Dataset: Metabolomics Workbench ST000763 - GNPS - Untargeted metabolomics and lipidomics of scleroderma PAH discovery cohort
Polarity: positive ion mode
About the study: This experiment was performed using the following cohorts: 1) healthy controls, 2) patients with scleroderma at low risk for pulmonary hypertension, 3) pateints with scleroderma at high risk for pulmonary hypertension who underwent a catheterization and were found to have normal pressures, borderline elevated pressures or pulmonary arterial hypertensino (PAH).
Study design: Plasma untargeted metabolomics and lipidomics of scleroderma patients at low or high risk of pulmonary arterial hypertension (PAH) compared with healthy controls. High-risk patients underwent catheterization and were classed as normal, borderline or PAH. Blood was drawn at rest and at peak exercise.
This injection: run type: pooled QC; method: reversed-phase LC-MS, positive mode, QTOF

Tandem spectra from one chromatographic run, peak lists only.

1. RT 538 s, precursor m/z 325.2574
84.0824 : 6
88.1129 : 100
127.0879 : 7
137.0702 : 5
171.1094 : 9
180.1801 : 5
208.1702 : 22
223.1095 : 10
223.1531 : 5
224.1735 : 8
238.1560 : 40
242.1342 : 8
242.1864 : 33
308.1606 : 5
308.2634 : 6
325.2596 : 45

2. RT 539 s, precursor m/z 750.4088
709.3797 : 100
750.4046 : 15

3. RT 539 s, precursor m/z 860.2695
184.0704 : 6
277.2204 : 2
561.4372 : 3
563.4651 : 8
565.4742 : 4
573.4877 : 6
575.5019 : 5
587.4752 : 7
589.4702 : 9
589.4993 : 2
615.4955 : 3
738.4587 : 2
777.5529 : 2
800.4404 : 5
800.5729 : 3
843.7061 : 10
843.7275 : 4
860.2728 : 100

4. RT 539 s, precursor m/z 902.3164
88.1125 : 18
275.2044 : 10
575.5056 : 69
577.5074 : 8
585.4606 : 10
587.4695 : 7
603.4476 : 7
603.4691 : 14
603.5242 : 7
605.4775 : 36
629.4752 : 43
631.4995 : 9
771.6252 : 24
843.6158 : 8
867.6886 : 20
867.7148 : 33
885.7150 : 28
902.3107 : 100

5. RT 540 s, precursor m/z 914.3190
100.1134 : 4
597.4837 : 12
601.5010 : 11
632.4829 : 5
686.6524 : 16
854.6092 : 11
854.6493 : 10
879.7396 : 100
909.6817 : 6
909.7349 : 4
914.3130 : 37

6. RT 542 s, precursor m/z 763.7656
264.2664 : 8
278.2827 : 9
628.6370 : 8
646.6489 : 100
664.6588 : 31
763.7640 : 36

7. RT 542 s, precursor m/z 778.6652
221.0462 : 10
461.2906 : 4
473.3297 : 16
713.5738 : 3
725.6135 : 7
731.5897 : 2
743.6198 : 54
760.6497 : 2
761.6295 : 8
778.6627 : 100

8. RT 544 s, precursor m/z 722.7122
59.0628 : 7
369.3540 : 3
423.3477 : 2
425.3615 : 6
449.3588 : 5
463.3796 : 2
465.3890 : 2
477.3946 : 2
521.4565 : 2
522.5286 : 2
561.4827 : 1
575.5031 : 5
589.5115 : 2
607.5638 : 2
623.6503 : 8
704.6937 : 2
705.5878 : 2
722.7107 : 100

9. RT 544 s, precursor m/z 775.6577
59.0634 : 5
88.1134 : 7
184.0730 : 18
445.2028 : 14
463.2296 : 9
658.6433 : 5
674.6378 : 21
690.5696 : 36
715.4255 : 9
715.4604 : 100
757.5282 : 12
757.5566 : 24
757.7161 : 8

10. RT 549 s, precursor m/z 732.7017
74.0977 : 1
88.1130 : 10
184.0728 : 3
337.2683 : 1
369.3505 : 1
435.3810 : 1
547.3228 : 1
696.5876 : 2
697.6097 : 1
715.6418 : 1
732.6955 : 100

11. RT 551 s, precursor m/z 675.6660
360.3508 : 40
638.5870 : 4
640.6255 : 100
641.6872 : 8
642.0876 : 9
642.2966 : 8
642.4709 : 19
642.6660 : 29
642.8815 : 18
658.6371 : 8
675.6633 : 9

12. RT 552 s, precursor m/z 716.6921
59.0629 : 27
716.6896 : 100

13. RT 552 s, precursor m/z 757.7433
83.0869 : 4
100.1132 : 51
337.2415 : 4
338.2445 : 3
697.5880 : 10
757.7415 : 100

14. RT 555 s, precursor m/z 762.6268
184.0717 : 4
263.2392 : 4
463.3792 : 35
465.3938 : 100
467.4093 : 11
489.3933 : 7
491.4086 : 44
517.4235 : 20
519.4424 : 30
545.4562 : 51
547.4706 : 17
573.4883 : 39
575.5034 : 10
601.5185 : 40
680.6205 : 72
702.5982 : 5
745.6348 : 18

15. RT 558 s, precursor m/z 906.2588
147.0652 : 1
207.0319 : 2
221.0839 : 7
266.9978 : 2
281.0507 : 8
295.1028 : 3
341.0176 : 9
355.0695 : 23
369.1208 : 1
400.9831 : 1
415.0365 : 2
429.0878 : 33
503.1062 : 4
651.1434 : 2
889.2304 : 3
906.2552 : 100

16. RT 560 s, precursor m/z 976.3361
88.0748 : 1
88.1135 : 17
532.3163 : 2
680.6179 : 3
743.4658 : 1
782.5602 : 1
794.6516 : 1
881.5759 : 1
891.4387 : 3
891.6968 : 1
894.7173 : 2
911.4525 : 2
911.4909 : 2
913.4222 : 1
916.4149 : 2
916.6520 : 1
941.5303 : 1
976.3327 : 100

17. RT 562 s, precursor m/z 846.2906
221.0842 : 18
281.0483 : 9
295.1042 : 18
369.1178 : 19
549.3968 : 4
551.5015 : 7
552.5068 : 7
589.4703 : 8
589.5022 : 8
590.4868 : 16
661.6204 : 7
685.5570 : 6
759.5582 : 10
782.7314 : 5
786.6731 : 6
829.2589 : 6
829.6602 : 4
846.2877 : 100

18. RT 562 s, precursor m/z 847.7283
184.0722 : 1
277.2177 : 1
278.2165 : 1
553.5253 : 1
565.4787 : 1
589.4769 : 1
590.4734 : 1
591.4768 : 1
591.4968 : 2
685.5427 : 1
686.5428 : 2
689.5484 : 1
760.5836 : 14
784.7291 : 1
787.6725 : 1
789.6255 : 1
829.7363 : 1
847.7231 : 100

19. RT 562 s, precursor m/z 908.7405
573.4858 : 2
587.4696 : 3
597.4875 : 32
599.5043 : 14
601.5212 : 6
621.4879 : 2
623.5040 : 3
873.6938 : 1
891.7061 : 13
908.7371 : 100

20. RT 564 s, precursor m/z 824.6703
184.0753 : 3
369.3455 : 3
501.3950 : 2
520.5079 : 5
523.3777 : 2
525.3906 : 8
527.4070 : 9
544.4915 : 2
551.4091 : 3
601.5201 : 25
601.5581 : 3
718.6010 : 4
764.5489 : 3
806.7385 : 2
807.5966 : 3
807.6432 : 2
807.6736 : 2
824.6713 : 100

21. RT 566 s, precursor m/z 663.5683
277.2148 : 13
295.2262 : 31
369.3510 : 100
663.5618 : 63

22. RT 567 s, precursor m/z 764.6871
102.1278 : 8
465.3940 : 39
467.4095 : 19
491.4105 : 6
493.4229 : 100
519.4401 : 35
521.4543 : 41
547.4714 : 86
575.4988 : 19
579.5341 : 10
747.6496 : 6

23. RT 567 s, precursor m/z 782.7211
88.1132 : 20
184.0712 : 30
496.3380 : 2
523.4805 : 4
551.5012 : 13
579.5189 : 2
599.4964 : 4
723.4900 : 8
747.6057 : 3
747.6367 : 2
765.6638 : 2
780.0848 : 3
782.7186 : 100

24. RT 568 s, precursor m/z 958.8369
88.1130 : 4
429.3728 : 1
579.5283 : 1
605.5401 : 4
623.4992 : 1
641.5135 : 1
647.5219 : 1
649.5120 : 2
657.4778 : 1
657.5090 : 1
659.5157 : 1
671.4892 : 1
821.4604 : 1
881.5381 : 1
905.7729 : 1
923.7166 : 1
923.7639 : 2
958.8242 : 100

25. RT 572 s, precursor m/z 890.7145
311.2592 : 4
545.4555 : 14
569.4590 : 17
571.4708 : 25
575.5046 : 5
577.5195 : 63
589.4851 : 4
591.4991 : 100
593.4557 : 5
593.5129 : 7
595.4713 : 12
597.4890 : 7
599.5052 : 6
603.5334 : 30
617.5136 : 83
619.4737 : 6
805.6357 : 5
873.7514 : 48

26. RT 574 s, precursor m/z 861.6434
88.0772 : 1
88.1136 : 12
89.1160 : 1
547.4635 : 2
548.4741 : 2
550.4890 : 1
562.4470 : 2
573.4873 : 5
574.4902 : 6
575.5038 : 3
576.5058 : 6
601.5190 : 7
602.5195 : 23
760.5776 : 1
795.6760 : 1
844.7112 : 3
846.6701 : 2
861.6364 : 100

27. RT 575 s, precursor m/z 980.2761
147.0656 : 1
207.0325 : 2
221.0846 : 5
266.9993 : 1
281.0512 : 12
295.1039 : 3
341.0186 : 6
355.0708 : 13
369.1223 : 2
415.0372 : 3
429.0894 : 20
503.1075 : 17
963.2515 : 3
963.7286 : 3
980.2758 : 100

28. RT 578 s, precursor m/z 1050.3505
88.1141 : 29
100.1155 : 2
102.1274 : 4
124.9983 : 3
184.0714 : 35
793.6567 : 5
822.6555 : 14
871.6808 : 5
907.6452 : 7
999.8276 : 14
1015.8350 : 12
1050.3539 : 100

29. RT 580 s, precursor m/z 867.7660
285.2317 : 12
545.4555 : 31
546.4593 : 50
547.4708 : 59
548.4752 : 100
569.4557 : 20
570.4605 : 42
571.4731 : 13
572.4745 : 27
574.4924 : 20
594.5156 : 12
596.4762 : 15
599.5037 : 18
600.5045 : 45
602.5242 : 13
622.4906 : 35
624.5076 : 15
850.6990 : 93

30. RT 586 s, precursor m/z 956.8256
88.1127 : 9
798.6762 : 6
874.6936 : 100
898.6938 : 8

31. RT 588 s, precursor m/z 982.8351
88.1130 : 5
897.6940 : 13
900.7087 : 94
924.7180 : 14
965.7306 : 11
982.8256 : 100

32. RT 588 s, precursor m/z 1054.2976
147.0649 : 1
207.0318 : 2
221.0839 : 8
266.9982 : 1
281.0509 : 12
295.1031 : 4
341.0182 : 6
355.0695 : 25
369.1213 : 3
415.0360 : 4
429.0879 : 17
489.0524 : 1
503.1067 : 16
577.1243 : 5
1037.2679 : 8
1050.9154 : 1
1054.2922 : 100

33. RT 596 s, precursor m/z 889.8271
577.5189 : 52
578.5226 : 100
616.5001 : 4
872.7408 : 29

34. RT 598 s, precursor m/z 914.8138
88.1134 : 9
601.5179 : 6
603.5336 : 100
615.4954 : 8
897.7544 : 23

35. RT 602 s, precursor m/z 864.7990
88.1135 : 44
549.4885 : 3
551.5049 : 6
577.5199 : 26
605.5533 : 4
847.7379 : 2
864.7908 : 100

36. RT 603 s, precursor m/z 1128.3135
207.0315 : 1
221.0849 : 3
281.0515 : 4
295.1028 : 1
341.0172 : 2
355.0709 : 10
369.1239 : 1
415.0367 : 1
429.0893 : 11
503.1079 : 4
577.1279 : 1
651.1461 : 1
1095.2611 : 1
1111.2917 : 3
1128.3164 : 100

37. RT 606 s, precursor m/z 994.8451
88.1131 : 11
116.1438 : 3
429.3722 : 44
430.3805 : 12
445.3659 : 11
517.4851 : 5
533.4772 : 2
994.8463 : 100

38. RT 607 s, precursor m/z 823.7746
521.4534 : 13
522.4548 : 23
523.4673 : 45
524.4728 : 79
525.4809 : 81
526.4790 : 59
548.4753 : 51
549.4778 : 98
550.4810 : 100
551.4939 : 23
552.5013 : 27
553.5109 : 10
576.5048 : 31
577.5117 : 71
578.5137 : 64
579.5232 : 18
580.5303 : 18
606.5464 : 17

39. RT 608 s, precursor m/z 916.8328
88.1133 : 52
601.5172 : 3
603.5326 : 15
605.5477 : 4
899.7584 : 3
916.8275 : 100

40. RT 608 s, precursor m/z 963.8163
59.0631 : 4
878.7292 : 15
919.7043 : 1
928.8183 : 1
946.8793 : 1
963.8102 : 100

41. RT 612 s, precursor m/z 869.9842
265.2654 : 39
549.4907 : 42
588.5957 : 58
596.4736 : 58
599.4693 : 58
782.5732 : 100
782.6047 : 33
852.7341 : 52
852.7732 : 70
855.7557 : 35

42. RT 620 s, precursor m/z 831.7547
263.2386 : 4
313.2702 : 5
501.4692 : 5
549.4839 : 47
551.5004 : 73
575.5010 : 100
577.5251 : 32
603.5193 : 8
813.7337 : 11

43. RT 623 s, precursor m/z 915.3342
609.8655 : 9
610.8713 : 64
611.8773 : 67
612.8836 : 49
613.8903 : 21
614.8940 : 3
915.3295 : 100

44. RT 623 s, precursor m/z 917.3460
611.8786 : 23
612.8824 : 100
613.8891 : 76
614.8940 : 15
917.3413 : 94

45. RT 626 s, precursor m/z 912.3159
287.2388 : 2
591.5324 : 18
599.4993 : 1
603.5325 : 1
606.8441 : 1
607.8530 : 18
608.8595 : 20
609.8647 : 18
610.8712 : 14
611.8760 : 9
612.8882 : 6
613.5164 : 5
613.8853 : 2
614.6210 : 2
625.5148 : 4
894.8652 : 11
895.7709 : 4
912.3136 : 100

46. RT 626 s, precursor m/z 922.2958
575.5107 : 1
577.5228 : 1
601.5138 : 1
615.9114 : 1
616.9029 : 2
617.9090 : 2
625.5296 : 1
634.8610 : 1
649.5261 : 1
905.7617 : 1
919.3774 : 1
922.3027 : 100

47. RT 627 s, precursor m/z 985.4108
88.1133 : 14
100.1131 : 4
102.1280 : 83
103.1320 : 7
985.4078 : 100

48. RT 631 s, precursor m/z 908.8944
74.0986 : 10
102.1290 : 100
264.2695 : 5
278.2839 : 10
561.5372 : 5
577.5388 : 6
587.5385 : 9
611.5327 : 7
625.4993 : 6
626.5220 : 9
626.6239 : 7
628.6398 : 15
651.5403 : 4
891.7848 : 7

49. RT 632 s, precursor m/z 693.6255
369.3519 : 27
370.3549 : 87
371.3585 : 100
372.3616 : 45
676.6027 : 5
693.6285 : 60

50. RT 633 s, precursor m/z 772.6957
83.0833 : 2
100.1133 : 29
184.0711 : 6
343.1949 : 12
344.1964 : 9
369.3444 : 1
370.3542 : 3
772.6953 : 100

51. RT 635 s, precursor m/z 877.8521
575.5032 : 24
576.5063 : 42
577.5173 : 75
578.5200 : 100
579.5336 : 22
580.5369 : 38
603.5330 : 61
604.5366 : 91
606.5527 : 7
860.7784 : 12
874.9977 : 4

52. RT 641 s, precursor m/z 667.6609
161.1328 : 4
369.3511 : 82
370.3549 : 100

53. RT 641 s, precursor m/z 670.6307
369.3496 : 15
370.3539 : 64
371.3569 : 100
372.3611 : 85
373.3661 : 26
670.6310 : 94

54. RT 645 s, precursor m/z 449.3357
59.0630 : 63
102.1286 : 41
323.2046 : 15
366.2174 : 35
366.2367 : 19
407.1768 : 12
407.1990 : 8
449.3318 : 100

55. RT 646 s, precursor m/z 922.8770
60.0818 : 1
88.0783 : 1
88.1134 : 11
577.5123 : 2
578.5306 : 1
579.5312 : 1
580.5296 : 1
601.5251 : 1
605.5612 : 1
606.5646 : 2
862.8205 : 1
905.7351 : 1
922.8727 : 100

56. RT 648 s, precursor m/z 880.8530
551.5030 : 31
577.5176 : 15
578.5223 : 52
579.5281 : 71
580.5380 : 44
581.5394 : 55
605.5511 : 13
606.5518 : 31
607.5611 : 100

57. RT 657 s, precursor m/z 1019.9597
369.3510 : 42
731.6711 : 2
737.6993 : 4
937.8197 : 8
1019.9506 : 100

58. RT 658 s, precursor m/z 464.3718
74.0982 : 80
88.1131 : 10
102.1287 : 3
343.0153 : 4
381.1909 : 4
431.0836 : 4
447.1170 : 4
464.3756 : 100

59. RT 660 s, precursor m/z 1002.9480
88.0768 : 1
88.1132 : 11
1002.9366 : 100

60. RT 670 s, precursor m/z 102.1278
58.0685 : 27
60.0479 : 21
60.0844 : 40
72.0828 : 5
74.0987 : 20
102.1294 : 100
